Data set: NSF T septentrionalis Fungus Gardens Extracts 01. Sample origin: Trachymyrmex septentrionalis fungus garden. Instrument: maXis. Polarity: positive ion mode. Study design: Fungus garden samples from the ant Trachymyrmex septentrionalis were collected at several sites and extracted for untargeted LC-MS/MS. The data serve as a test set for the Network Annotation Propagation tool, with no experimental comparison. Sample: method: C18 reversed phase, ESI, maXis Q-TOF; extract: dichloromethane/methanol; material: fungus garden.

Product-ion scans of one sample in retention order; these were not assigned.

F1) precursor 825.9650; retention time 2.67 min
825.9717	100
286.0585	15
614.6974	11
504.9648	11
265.1575	11
746.8036	10
609.8378	10
467.0220	9
610.4495	9
606.8994	9
651.0988	9
508.8170	9
519.9507	8
546.9066	8
545.9290	8
672.9024	8
583.9315	7
807.3320	7
529.8107	6
584.6768	6
676.9335	6
662.0612	5
791.0849	5
620.8074	5
728.9631	5
677.7563	4
772.9753	4
436.2664	4

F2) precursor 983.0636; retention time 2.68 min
922.0063	100
923.0280	22
944.0079	20
616.5450	19
392.9865	17
706.8276	16
680.7819	15
438.3391	14
717.9921	14
286.1756	13
572.8219	12
424.6819	11
548.8743	11
891.7673	11
846.7867	9
608.6597	8
794.8148	8
822.0272	8
652.6185	8
792.8575	7
816.8333	7
610.2228	7
769.8982	6
774.5104	5
842.8102	5
764.7937	5

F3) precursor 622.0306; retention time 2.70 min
622.0286	100
540.0012	18
397.0768	18
566.9354	16
380.1534	12
466.8565	11
443.1852	11
558.0228	10
366.3779	10
289.9477	9
473.1552	9
479.2626	9
503.9539	9
370.8892	8
373.8363	8
386.9283	8
480.7554	8
406.9157	8
497.1988	7
519.8118	7
455.9794	7
519.1659	6
524.0506	5
540.0584	5
543.3042	4

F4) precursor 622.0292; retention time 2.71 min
622.0300	100
539.9995	20
489.9103	15
529.5674	13
404.7259	13
233.9120	10
295.1610	10
438.9606	10
346.9651	10
446.9891	10
558.0143	10
425.9550	10
497.0140	10
559.0176	10
412.3729	9
369.0553	9
517.2703	9
251.0110	9
559.2712	8
427.9620	8
365.2067	8
521.0837	8
289.9490	8
466.8403	7
455.9963	7
430.7794	7
475.0738	7
487.0783	7

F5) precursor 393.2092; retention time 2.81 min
393.2086	100
266.9576	20
198.9173	12
232.1040	11
230.1786	10
343.1739	8
274.9123	8
256.9424	7
269.0642	5

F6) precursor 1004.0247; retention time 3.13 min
943.9932	100
944.9827	25
460.0430	17
712.7349	15
626.8155	12
431.4115	12
790.5612	11
679.7189	11
945.9773	11
690.7803	10
730.7708	10
785.2397	10
741.1693	9
773.7685	8
795.6435	8
849.0874	8
603.9963	7
615.7852	7
837.2756	7
943.7993	7
562.9859	7
645.2083	6
856.8702	6
922.0102	6
480.8215	5
803.3374	5

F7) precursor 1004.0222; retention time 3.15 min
943.9919	100
944.9826	27
379.4684	17
681.7990	15
627.0571	14
708.8833	13
606.7368	13
654.5082	13
921.9896	12
778.9247	12
433.8755	12
494.0055	12
878.4141	11
367.0246	11
830.6290	10
796.7158	10
552.4981	10
564.7792	9
644.9042	9
693.0798	9
711.6373	8
737.3882	8
834.6667	8
949.9940	8
324.1230	8
636.9103	8
351.0612	7
548.8974	7

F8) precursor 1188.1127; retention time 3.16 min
943.9955	100
267.1095	50
944.9969	29
763.4777	14
271.1360	12
687.5273	11
1012.6065	11
666.7039	11
835.9726	10
1013.9363	9
313.1129	8
946.0020	8
755.7274	8
1047.1786	8
832.7632	7
901.1675	7
1005.9470	7
455.8792	7
1026.5251	7
1139.0038	7
1103.8165	7
1073.7911	7
723.7618	6
937.6116	6
923.0292	6
893.9001	6
960.6840	6
882.0223	5

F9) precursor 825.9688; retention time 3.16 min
825.9721	100
823.9996	24
541.3581	21
267.1137	19
735.1438	17
689.0779	16
439.2271	14
584.6232	13
643.7415	13
738.6913	13
222.0010	13
363.1721	12
547.0652	12
403.9229	12
589.1614	11
334.8638	11
561.9083	10
584.8726	10
510.7653	10
268.1125	10
784.0081	9
556.0176	9
488.8950	9
594.8784	9
542.7834	8
779.2449	8
562.8842	8
524.6995	8

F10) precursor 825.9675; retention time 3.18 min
825.9661	100
585.1579	12
510.8821	11
524.7064	10
434.7378	10
712.8200	10
499.1269	10
541.1818	9
572.7427	9
540.3815	9
637.1544	9
347.7611	8
692.8511	8
823.2985	8
674.8195	7
715.7471	7
466.9755	7
471.2094	7
594.5241	7
612.3049	7
442.9328	6
581.9244	6
613.3742	6
640.9682	6
823.0529	6
472.7700	5
822.0146	5
404.8999	5

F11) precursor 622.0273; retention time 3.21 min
622.0288	100
477.9933	20
384.9097	16
567.2238	15
540.0090	14
565.0989	13
439.7614	13
508.7313	13
457.1467	13
321.2103	12
491.1410	12
363.8816	12
268.1241	11
620.3481	11
416.9541	10
475.9926	10
209.1256	10
505.8399	10
459.9333	9
360.8752	9
343.9474	8
569.1706	8
344.1317	8
356.8139	8
428.8339	8
239.0580	7
558.0101	7
480.8539	7

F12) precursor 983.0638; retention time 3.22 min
921.9986	100
943.9829	31
746.2058	23
922.9951	21
490.9153	21
677.9218	19
923.0590	18
598.0560	17
426.0610	16
416.8247	15
705.7485	15
463.0920	15
520.7356	15
673.7740	14
284.1838	14
768.8434	13
723.7097	13
542.9009	12
284.9350	12
611.7970	12
768.2991	11
701.7679	11
440.9664	10
312.0246	10
660.8848	10
793.0406	10
501.8460	9
704.7587	9

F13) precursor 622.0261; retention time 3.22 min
622.0280	100
395.9879	15
453.2964	14
551.9894	14
340.8799	13
325.9338	13
321.1034	12
558.0167	12
422.9308	11
336.9507	11
444.8899	11
336.0358	10
497.8959	10
507.9908	10
385.0071	10
209.1293	10
540.9935	9
358.9940	9
496.8073	9
351.1304	9
569.2203	9
462.8669	8
428.8447	8
370.9379	8
530.9088	8
514.8090	7
524.9738	7
501.2023	7

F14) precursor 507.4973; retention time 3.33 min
395.4768	100
507.4989	49
454.9372	35
290.8876	34
298.8367	32
464.1171	32
304.9989	30
249.0810	30
460.5068	30
272.9171	29
424.4736	28
274.9706	25
424.9938	25
374.9771	24
235.0434	23
409.8094	23
433.9397	22
404.4768	22
418.0414	21
320.8187	20
298.1605	20
370.9554	20
345.0038	20
305.0241	19
446.7695	18
332.8511	18
287.1835	17
405.1689	16

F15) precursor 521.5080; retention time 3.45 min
395.4810	100
396.9203	90
424.9689	71
333.0081	66
208.1567	59
435.4776	57
489.4909	55
467.0395	53
312.8896	51
412.3410	51
495.9850	49
459.2036	48
397.9192	47
367.0017	46
460.5121	42
259.7946	41
355.8259	40
448.9837	40
358.9458	39
331.2040	38
424.7502	37
463.9781	37
482.9566	37
260.7925	34
258.9281	30
462.9950	28
198.9590	28
367.0651	27

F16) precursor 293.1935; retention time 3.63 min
230.1053	100
248.1172	65
257.1142	29
245.1513	25
213.9725	18
194.0847	17
230.1578	16
231.1116	16
239.1110	15
206.9745	15
211.1238	15
232.1111	14
213.0983	13
233.0304	13
202.1089	12
212.1008	11
251.9206	6

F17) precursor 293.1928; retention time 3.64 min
230.1083	100
248.1162	41
212.1011	26
249.1192	21
239.1035	17
257.1152	13
194.0845	11
184.8898	11
212.9473	10
268.0841	9
213.0972	8
216.1218	8
183.0266	7
241.1481	7
264.0881	7
234.0964	7
257.0700	7
236.8747	7
238.1406	6
281.1441	6
261.1079	6
211.8501	6
216.0484	6
200.1122	6
268.8286	5
196.8526	5
279.1276	4
231.1060	4

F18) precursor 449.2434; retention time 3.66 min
276.1123	100
258.0988	96
285.1118	82
240.0872	43
267.1019	24
235.0045	20
253.9565	18
258.1472	16
251.9316	14
286.1239	13
230.8423	13
303.1306	13
268.1034	12
239.1038	11
266.2105	11
273.0102	11
277.1125	11
267.1674	10
300.8853	10
287.0127	10
415.9221	9
447.1076	9
285.8141	5
221.0165	5
431.1108	5
285.7233	5

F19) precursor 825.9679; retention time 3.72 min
825.9650	100
722.3510	20
341.8693	15
660.7615	15
395.2087	15
508.6590	15
306.2370	15
706.5565	13
376.7964	13
653.7230	13
577.6752	12
625.3787	12
397.8430	11
704.7865	11
626.0092	10
556.8051	9
789.9871	9
608.0206	9
766.0444	9
534.2244	8
688.6427	6
765.8014	6

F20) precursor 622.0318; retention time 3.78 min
622.0275	100
540.0094	18
205.1342	14
466.0072	11
325.1309	11
502.9378	11
477.9918	11
486.9563	10
430.7922	9
251.0823	9
451.5514	9
256.0062	9
328.9580	8
456.9885	8
352.0163	8
429.8329	8
333.9474	8
413.9922	7
494.9850	7
328.8511	7
386.8299	7
439.1312	7
454.3437	7
449.3372	7
457.9855	7
457.1700	6
235.1050	6
541.0140	6

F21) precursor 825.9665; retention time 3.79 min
825.9684	100
250.0831	17
548.8934	16
478.8752	14
822.0068	13
760.7357	13
580.9434	12
682.9089	12
780.4449	11
408.8202	11
633.2822	11
410.7893	10
424.8407	10
445.2198	10
553.8807	10
269.1304	10
213.0096	9
412.8201	9
629.8492	9
670.9180	9
588.7430	8
577.9734	8
783.0739	8
493.8300	8
582.8831	7
588.8201	7
575.8426	7
705.1381	7

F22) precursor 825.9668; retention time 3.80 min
825.9623	100
808.8574	20
627.9606	18
443.9079	18
543.0826	17
699.0012	16
650.1427	16
822.0434	16
821.9977	15
508.8639	14
599.0180	14
771.2064	14
546.9134	13
627.8627	13
609.4095	13
601.8979	12
626.0138	12
660.9334	12
495.7982	12
616.0911	11
685.0041	11
737.0765	11
280.9357	11
368.7155	11
679.3505	11
732.3016	10
717.7513	10
761.2231	9

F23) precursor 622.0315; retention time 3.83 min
622.0286	100
540.0065	20
267.9370	17
398.9449	15
376.8304	14
516.9575	11
487.0743	11
507.8840	11
470.9466	11
497.8904	11
502.9349	11
441.1095	10
455.9723	10
333.8666	10
525.1734	9
396.9398	9
468.8538	9
478.7564	9
466.8784	8
476.8011	8
553.2971	8
525.0315	8
294.9684	8
395.0253	8
602.0345	8
345.7849	7
553.7880	7
338.1260	7

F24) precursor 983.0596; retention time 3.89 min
922.0150	100
943.9991	39
443.5023	19
725.0779	19
466.8596	18
284.1516	17
493.8688	16
923.0161	16
786.2878	15
756.7452	15
670.8673	15
691.0253	14
714.2514	13
722.6180	13
728.7976	13
523.0106	13
595.0189	12
775.7308	12
827.3083	12
468.9806	12
930.6198	12
791.1024	12
701.7354	11
772.7481	11
543.8821	10
726.9987	10
790.6232	10
847.2115	10

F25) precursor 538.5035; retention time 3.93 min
282.9542	100
367.0151	93
271.9924	77
366.1382	71
479.2565	70
317.2033	69
536.7952	68
414.8564	67
311.2531	66
369.0272	65
298.8687	62
442.4851	60
330.9425	59
312.1963	52
480.9693	50
411.0109	50
525.9103	49
497.0028	48
342.9735	46
356.8673	46
460.9281	42
501.1538	36
471.9434	34
498.9282	34
487.8999	32
386.4681	25

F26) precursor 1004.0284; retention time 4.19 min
943.9967	100
944.9975	9
566.9021	9
714.7576	8
293.1778	8
445.4898	8
945.0383	7
381.3452	7
498.4905	7
808.3353	6
749.2810	6
945.9997	6
656.9087	6
676.7910	6
443.5433	6
564.8288	6
986.3836	6
315.1873	6
532.7738	5
305.1755	5
605.8248	5
746.9966	5
682.4944	5
461.4568	5
608.2545	5
922.0016	5
452.0452	5
995.9070	5

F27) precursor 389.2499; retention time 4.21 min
389.2497	100
387.2114	19
351.9881	16
302.1611	15
236.1426	11
316.8543	11
371.2333	10
296.1764	10
355.0760	10
309.9788	9
354.9587	8
359.7874	4

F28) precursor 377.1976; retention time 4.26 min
209.1175	100
240.8857	16
248.9426	15
335.1677	15
276.1691	14
263.0076	11
339.2216	11
320.9804	10
245.0589	9
276.9004	9
334.9541	9
230.0618	8
342.0140	8
175.9913	7
262.8658	6
210.1082	4

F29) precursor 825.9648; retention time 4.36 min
825.9677	100
467.9572	12
301.9547	12
822.0294	10
813.8998	10
499.0975	10
296.0524	9
714.0494	9
613.2468	9
334.9801	9
249.9754	8
628.9017	8
187.0533	8
577.0847	8
672.4006	7
789.9725	7
692.8106	7
577.9725	6
704.8420	6
376.7198	6
588.9352	6
824.0118	6
528.7620	5
426.8131	5
665.0773	5
731.3329	4

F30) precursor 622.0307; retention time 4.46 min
622.0298	100
289.9634	15
441.0797	14
469.0464	14
399.3318	13
536.9352	13
309.9508	11
370.9884	11
553.7805	10
332.8970	10
478.9886	10
536.2236	10
234.0486	9
540.0122	9
468.9884	9
265.0446	8
505.0478	8
189.0395	8
405.0671	8
325.1938	8
389.0572	8
224.9801	8
437.7749	8
286.9249	7
487.7227	7
285.9521	7
377.1482	7
487.0561	6
